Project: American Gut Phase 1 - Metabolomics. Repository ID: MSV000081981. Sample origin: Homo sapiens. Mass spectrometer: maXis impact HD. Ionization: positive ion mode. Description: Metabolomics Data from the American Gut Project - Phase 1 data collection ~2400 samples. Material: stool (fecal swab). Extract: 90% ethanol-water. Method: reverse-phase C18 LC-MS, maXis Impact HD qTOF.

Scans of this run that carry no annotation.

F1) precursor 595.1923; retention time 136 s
201.059, 0.086
204.091, 0.253
207.035, 0.101
213.103, 0.098
219.073, 0.080
221.044, 0.092
231.116, 0.080
240.990, 0.083
250.113, 0.083
254.115, 0.083
264.093, 0.227
276.107, 0.089
279.051, 0.080
289.108, 0.101
309.192, 0.083
337.963, 0.118
367.161, 0.083
389.709, 0.101
417.165, 0.115
421.120, 0.083
421.169, 0.080
427.205, 0.092
429.137, 0.080
430.135, 0.175
431.145, 0.089
447.072, 0.106
463.153, 0.083
471.163, 0.483
472.093, 0.092
472.169, 0.178
486.187, 0.086
504.142, 0.227
505.137, 0.141
523.773, 0.083
555.047, 0.086
595.192, 1.000

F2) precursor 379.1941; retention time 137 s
97.102, 0.020
114.038, 0.025
121.062, 0.025
130.023, 0.025
130.066, 0.044
130.998, 0.027
143.073, 0.021
145.072, 0.022
146.058, 0.024
181.080, 0.036
185.064, 0.026
185.104, 0.030
188.072, 0.124
197.103, 0.021
216.091, 0.026
231.088, 0.028
240.018, 0.022
245.052, 0.024
260.141, 0.030
261.123, 0.093
262.034, 0.021
262.132, 0.021
273.753, 0.031
283.105, 0.024
288.138, 0.042
309.180, 0.023
317.121, 0.026
318.095, 0.021
329.107, 0.033
350.167, 0.024
360.159, 0.027
361.142, 0.046
373.179, 0.026
377.144, 0.343
377.236, 0.033
379.196, 1.000

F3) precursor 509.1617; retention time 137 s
93.071, 0.055
129.102, 0.062
134.086, 0.062
143.039, 0.095
144.867, 0.124
156.101, 0.082
164.038, 0.064
179.098, 0.064
197.060, 0.069
211.961, 0.075
223.084, 0.064
246.160, 0.066
264.127, 0.062
287.149, 0.086
294.194, 0.058
323.089, 0.060
327.141, 0.055
327.198, 0.055
328.200, 0.069
344.823, 0.055
354.261, 0.058
354.651, 0.077
370.169, 0.060
395.185, 0.066
395.218, 0.080
400.040, 0.062
416.199, 0.058
429.147, 0.071
440.738, 0.062
445.035, 0.071
489.203, 0.082
490.239, 0.084
507.148, 0.082
507.260, 0.062
507.296, 0.146
509.163, 1.000

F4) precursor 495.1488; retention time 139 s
91.042, 0.034
123.032, 0.026
126.059, 0.040
136.077, 0.028
183.151, 0.027
195.058, 0.029
199.061, 0.031
203.110, 0.065
234.993, 0.031
239.166, 0.028
267.964, 0.035
282.062, 0.031
295.075, 0.028
300.066, 0.035
309.134, 0.029
327.142, 0.036
328.156, 0.031
329.009, 0.025
351.678, 0.040
360.105, 0.033
365.059, 0.028
375.206, 0.102
388.155, 0.033
397.830, 0.025
407.687, 0.042
410.087, 0.043
416.924, 0.047
438.684, 0.031
439.213, 0.030
469.393, 0.029
475.214, 0.026
486.213, 0.029
492.242, 0.067
493.181, 0.029
493.239, 0.046
495.148, 1.000

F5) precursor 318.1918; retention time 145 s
84.091, 0.030
85.028, 0.146
86.094, 0.043
89.063, 0.042
121.071, 0.050
122.096, 0.030
129.063, 0.034
129.090, 0.040
139.077, 0.088
140.078, 0.030
144.100, 0.037
145.019, 0.046
157.092, 0.097
171.143, 0.033
175.098, 0.067
187.040, 0.042
190.046, 0.037
193.105, 0.038
201.110, 0.032
210.920, 0.032
230.111, 0.047
235.122, 0.033
241.111, 0.061
243.126, 0.045
248.941, 0.033
253.091, 0.030
257.021, 0.040
265.978, 0.043
272.033, 0.037
294.133, 0.041
295.053, 0.034
299.132, 0.037
309.808, 0.038
310.141, 0.058
316.161, 0.030
318.190, 1.000

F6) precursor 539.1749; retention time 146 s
83.049, 0.021
110.099, 0.025
143.082, 0.024
161.096, 0.029
181.093, 0.025
193.042, 0.026
195.062, 0.021
195.107, 0.019
197.033, 0.018
214.130, 0.019
215.128, 0.026
227.005, 0.023
239.093, 0.018
242.927, 0.024
245.116, 0.021
252.034, 0.028
255.176, 0.022
256.154, 0.018
265.103, 0.027
279.025, 0.036
294.117, 0.022
361.774, 0.022
369.147, 0.020
375.072, 0.021
419.224, 0.076
420.229, 0.054
437.226, 0.031
439.238, 0.055
456.912, 0.028
459.227, 0.019
484.103, 0.025
528.665, 0.022
531.868, 0.019
537.205, 0.022
537.246, 0.019
539.174, 1.000

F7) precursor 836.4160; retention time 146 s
125.059, 0.118
126.055, 0.096
169.131, 0.291
195.116, 0.238
204.087, 0.136
213.086, 0.111
213.123, 0.947
214.125, 0.260
249.923, 0.093
266.182, 0.241
294.182, 0.604
310.184, 0.093
311.143, 0.093
314.122, 0.090
331.124, 0.118
337.230, 0.115
356.126, 0.093
358.921, 0.090
367.228, 0.093
396.239, 0.127
409.214, 0.146
434.529, 0.105
506.297, 0.650
507.303, 0.260
510.290, 0.471
517.047, 0.093
525.245, 0.229
533.180, 0.127
557.611, 0.090
596.332, 0.115
620.204, 0.102
624.294, 0.406
625.290, 0.121
626.305, 0.118
725.354, 0.170
836.416, 1.000

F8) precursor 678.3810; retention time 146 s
109.940, 0.079
141.101, 0.232
169.097, 0.175
169.139, 0.099
186.078, 0.123
197.121, 0.077
198.134, 0.081
209.035, 0.091
210.068, 0.069
213.118, 0.069
217.121, 0.481
218.124, 0.069
266.153, 0.363
295.197, 0.077
299.030, 0.074
301.142, 0.074
314.174, 0.817
315.174, 0.195
318.942, 0.072
337.230, 0.277
352.191, 0.074
363.179, 0.079
365.218, 0.119
366.221, 0.074
390.969, 0.074
457.290, 0.086
462.273, 0.123
470.239, 0.077
532.308, 0.074
541.174, 0.074
553.515, 0.086
566.171, 0.081
567.183, 0.079
600.433, 0.072
659.227, 0.077
678.377, 1.000

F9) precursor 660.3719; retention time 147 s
110.096, 0.051
127.090, 0.101
155.082, 0.479
156.084, 0.084
177.058, 0.045
195.116, 0.160
213.124, 0.474
214.121, 0.074
252.134, 0.326
253.147, 0.102
264.096, 0.047
266.192, 0.054
282.148, 0.051
294.178, 0.113
337.093, 0.054
349.192, 0.226
350.191, 0.082
351.203, 0.073
352.204, 0.074
364.256, 0.053
397.059, 0.043
420.266, 0.172
421.269, 0.067
448.253, 0.394
449.260, 0.107
457.161, 0.056
506.297, 0.150
507.299, 0.219
526.265, 0.043
545.277, 0.079
571.344, 0.043
573.620, 0.043
577.281, 0.057
609.545, 0.043
618.336, 0.051
660.370, 1.000

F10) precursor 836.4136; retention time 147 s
79.054, 0.088
89.062, 0.088
126.055, 0.082
195.061, 0.085
195.116, 0.265
209.094, 0.185
212.108, 0.097
213.124, 0.871
214.129, 0.253
242.074, 0.221
260.088, 0.091
294.181, 1.000
297.196, 0.088
336.132, 0.091
351.203, 0.124
351.225, 0.156
365.074, 0.091
395.235, 0.268
400.186, 0.191
428.179, 0.179
465.913, 0.085
481.252, 0.109
506.296, 0.427
507.288, 0.112
510.291, 0.323
511.373, 0.085
525.241, 0.247
596.302, 0.126
624.297, 0.568
625.311, 0.112
626.310, 0.091
725.358, 0.168
762.735, 0.085
765.116, 0.097
811.781, 0.106
836.414, 0.971

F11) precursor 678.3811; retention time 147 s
133.072, 0.075
134.110, 0.070
141.104, 0.225
164.986, 0.067
169.096, 0.294
197.128, 0.131
199.109, 0.070
205.092, 0.099
217.120, 0.257
218.123, 0.136
221.150, 0.099
251.022, 0.072
260.143, 0.075
266.151, 0.305
294.185, 0.120
314.173, 1.000
315.174, 0.227
316.171, 0.088
337.225, 0.102
365.218, 0.267
369.218, 0.075
391.249, 0.072
405.790, 0.075
418.672, 0.086
420.155, 0.091
485.183, 0.086
523.090, 0.078
571.214, 0.112
579.622, 0.086
590.014, 0.078
607.341, 0.177
615.759, 0.099
625.618, 0.094
626.336, 0.080
639.325, 0.075
678.386, 0.647

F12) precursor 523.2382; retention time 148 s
133.086, 0.047
153.028, 0.037
173.070, 0.040
175.109, 0.037
199.105, 0.037
217.097, 0.065
233.075, 0.036
247.152, 0.040
249.046, 0.065
251.100, 0.043
301.073, 0.045
319.148, 0.034
327.696, 0.061
329.120, 0.055
330.072, 0.034
331.862, 0.046
337.096, 0.037
350.840, 0.059
356.686, 0.040
387.951, 0.036
388.152, 0.045
412.926, 0.034
414.236, 0.040
424.020, 0.055
435.220, 0.590
436.218, 0.237
436.799, 0.047
459.214, 0.040
461.236, 0.099
465.214, 0.034
479.241, 0.142
494.171, 0.040
498.366, 0.046
505.262, 0.034
515.149, 0.061
523.238, 1.000

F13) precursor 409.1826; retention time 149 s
275.112, 0.033
407.189, 1.000
409.185, 0.801

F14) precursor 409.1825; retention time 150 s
349.181, 0.081
407.188, 1.000
409.184, 0.861

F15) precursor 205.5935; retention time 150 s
127.049, 0.039
135.051, 0.051
139.052, 0.153
145.018, 0.213
148.059, 0.092
152.061, 0.098
158.114, 0.032
161.066, 0.762
163.029, 0.148
181.040, 0.052
183.078, 1.000
187.026, 0.032
189.046, 0.172

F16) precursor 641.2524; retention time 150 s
89.060, 0.186
133.086, 0.214
156.011, 0.130
177.112, 0.088
271.031, 0.126
371.227, 1.000
372.231, 0.155

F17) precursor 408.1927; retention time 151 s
349.183, 0.594
350.186, 0.095
351.186, 0.029
408.193, 1.000

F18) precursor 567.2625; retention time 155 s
133.084, 0.031
138.094, 0.021
141.069, 0.022
153.050, 0.037
171.079, 0.027
177.108, 0.023
187.041, 0.023
216.106, 0.028
232.926, 0.029
331.108, 0.020
345.107, 0.021
362.165, 0.027
397.115, 0.027
407.158, 0.026
416.244, 0.028
416.937, 0.026
449.255, 0.024
471.257, 0.034
475.742, 0.020
477.255, 0.020
479.247, 0.376
480.249, 0.050
481.259, 0.055
490.290, 0.026
494.256, 0.035
506.229, 0.035
506.311, 0.021
523.271, 0.046
524.276, 0.044
549.259, 0.062
551.209, 0.023
564.214, 0.041
564.308, 0.037
565.083, 0.021
565.222, 0.021
567.260, 1.000

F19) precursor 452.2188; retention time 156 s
159.102, 0.022
193.062, 0.021
222.050, 0.019
265.119, 0.019
305.147, 0.027
327.161, 0.026
349.183, 0.040
363.035, 0.021
363.164, 0.080
407.188, 0.046
409.176, 0.020
409.963, 0.019
435.221, 0.019
452.218, 1.000

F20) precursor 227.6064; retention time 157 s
100.992, 0.037
116.988, 0.030
117.042, 0.036
139.055, 0.116
143.001, 0.032
145.018, 0.161
148.054, 0.034
161.066, 0.520
163.028, 0.191
163.940, 0.030
181.038, 0.047
183.079, 0.348
189.043, 0.233
205.092, 1.000
206.090, 0.032
207.054, 0.376

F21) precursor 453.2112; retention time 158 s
393.210, 0.120
451.216, 1.000
453.214, 0.141

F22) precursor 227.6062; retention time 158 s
81.070, 0.058
89.062, 0.031
95.048, 0.034
103.078, 0.035
112.027, 0.036
113.021, 0.035
123.948, 0.039
127.049, 0.053
134.105, 0.030
135.174, 0.034
139.052, 0.097
142.998, 0.030
145.015, 0.064
145.064, 0.035
149.038, 0.032
161.066, 0.348
163.031, 0.127
181.045, 0.074
183.077, 0.299
184.064, 0.032
189.045, 0.081
205.053, 0.040
205.091, 1.000
207.052, 0.266
209.088, 0.048
215.058, 0.063
217.097, 0.034
225.068, 0.030

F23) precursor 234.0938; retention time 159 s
109.038, 0.045
125.025, 0.064
130.046, 0.073
138.035, 0.064
139.051, 0.166
144.984, 0.054
145.021, 0.035
146.042, 0.057
147.037, 0.090
148.043, 0.054
152.058, 0.054
153.127, 0.038
158.927, 0.040
158.974, 0.049
160.045, 0.106
161.066, 0.204
163.022, 0.040
168.055, 0.075
170.123, 0.040
174.075, 0.068
181.033, 0.052
181.060, 0.109
183.078, 0.199
187.011, 0.038
188.030, 0.043
189.044, 0.040
190.075, 0.049
204.075, 0.118
205.024, 0.069
205.092, 0.430
207.040, 0.050
212.079, 0.038
213.075, 0.055
231.027, 0.040
231.054, 0.035
234.094, 1.000

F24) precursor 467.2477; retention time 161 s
105.072, 0.035
207.119, 0.040
349.185, 0.036
407.188, 0.194
408.186, 0.049
465.193, 1.000
467.249, 0.733

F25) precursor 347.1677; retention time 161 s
89.060, 0.037
120.043, 0.028
126.011, 0.019
130.066, 0.022
138.089, 0.029
146.060, 0.035
153.031, 0.023
165.041, 0.029
169.090, 0.025
188.080, 0.033
189.046, 0.025
196.078, 0.026
197.054, 0.027
211.096, 0.025
219.078, 0.035
224.948, 0.039
240.103, 0.026
246.949, 0.031
251.148, 0.034
257.105, 0.051
258.115, 0.040
282.084, 0.023
285.915, 0.019
287.057, 0.034
288.074, 0.022
289.008, 0.023
290.085, 0.032
300.113, 0.025
304.143, 0.022
309.122, 0.022
313.154, 0.036
315.158, 0.034
331.123, 0.024
345.133, 0.037
345.162, 0.057
347.166, 1.000

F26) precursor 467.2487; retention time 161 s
107.076, 0.022
120.082, 0.037
133.065, 0.022
144.069, 0.019
152.032, 0.016
162.028, 0.018
163.032, 0.016
169.017, 0.017
178.093, 0.016
190.088, 0.017
192.112, 0.019
219.146, 0.026
221.141, 0.017
226.123, 0.017
237.031, 0.018
247.130, 0.017
249.125, 0.017
249.193, 0.017
276.117, 0.030
288.215, 0.017
314.171, 0.021
323.070, 0.030
341.316, 0.021
349.181, 0.050
353.258, 0.022
366.667, 0.017
373.075, 0.022
391.898, 0.017
407.092, 0.017
407.200, 0.137
428.217, 0.017
435.219, 0.022
443.230, 0.017
453.209, 0.018
465.195, 0.424
467.247, 1.000

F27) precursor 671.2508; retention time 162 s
121.068, 0.065
132.090, 0.062
138.093, 0.082
159.086, 0.085
166.064, 0.068
191.062, 0.068
214.116, 0.094
224.104, 0.065
241.087, 0.065
247.933, 0.074
249.090, 0.071
260.243, 0.082
293.120, 0.074
299.027, 0.074
305.045, 0.094
308.163, 0.071
400.073, 0.119
403.225, 0.079
406.232, 0.094
413.214, 0.088
460.041, 0.076
535.464, 0.094
543.955, 0.074
547.278, 0.082
551.310, 0.142
570.260, 0.076
571.303, 0.110
573.238, 0.068
588.161, 0.074
603.464, 0.108
605.167, 0.071
649.103, 0.076
658.328, 0.091
668.304, 0.068
669.318, 0.096
671.252, 1.000

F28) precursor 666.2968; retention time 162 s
89.059, 0.122
110.098, 0.060
125.010, 0.070
138.088, 0.051
147.066, 0.053
187.110, 0.053
204.085, 0.132
206.119, 0.066
237.104, 0.053
262.109, 0.070
267.108, 0.126
325.183, 0.053
362.099, 0.053
421.930, 0.051
447.701, 0.070
488.593, 0.073
503.309, 0.085
519.221, 0.055
551.303, 0.081
557.057, 0.060
558.056, 0.081
569.316, 1.000
569.443, 0.058
570.310, 0.350
571.319, 0.141
571.980, 0.051
576.165, 0.058
585.277, 0.098
604.214, 0.060
646.253, 0.058
647.284, 0.068
653.296, 0.051
663.285, 0.119
663.357, 0.075
664.298, 0.073
664.789, 0.060

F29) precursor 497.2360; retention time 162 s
495.242, 1.000
497.237, 0.688

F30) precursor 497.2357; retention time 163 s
495.243, 0.944
497.236, 1.000
